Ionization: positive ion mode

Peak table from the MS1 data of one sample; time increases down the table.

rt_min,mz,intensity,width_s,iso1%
17.01,193.152,5.4e1,4,-
17.01,268.252,4.5e1,4,-
17.01,408.289,4.3e1,4,-
17.01,251.174,8.6e1,8,-
17.01,649.599,7.2e1,6,-
17.01,211.161,4.2e1,3,-
17.01,628.529,3.1e1,5,-
17.03,1027.457,6.7e1,9,61
17.03,915.380,3.0e1,5,-
17.03,557.432,2.4e1,3,-
17.04,550.497,6.3e1,3,-
17.04,854.395,4.3e1,4,-
17.04,609.569,4.0e1,5,-
17.04,587.477,3.2e1,12,-
17.04,963.510,2.0e1,4,-
17.04,414.245,1.9e1,6,-
17.04,639.493,1.7e1,4,-
17.05,413.250,6.0e1,5,-
17.05,524.475,5.1e1,4,52
17.05,457.288,1.6e1,4,-
17.05,527.498,1.6e1,7,-
17.06,634.574,8.2e1,44,-
17.06,630.546,6.0e1,6,-
17.06,652.624,5.5e1,7,-
17.06,638.603,5.2e1,7,-
17.06,629.524,3.9e1,5,-
17.06,706.650,3.7e1,5,-
17.06,928.458,3.4e1,4,-
17.06,487.327,2.7e1,6,-
17.06,701.629,2.6e1,6,-
17.06,541.511,2.3e1,2,-
17.06,671.568,2.3e1,9,-
17.06,853.381,8.3e1,11,-
17.06,273.154,5.0e1,5,-
17.06,672.579,4.7e1,14,-
17.06,657.557,3.7e1,10,-
17.06,482.436,3.1e1,4,-
17.06,535.458,2.9e1,4,-
17.06,498.472,2.5e1,4,-
17.06,530.407,1.5e1,4,-
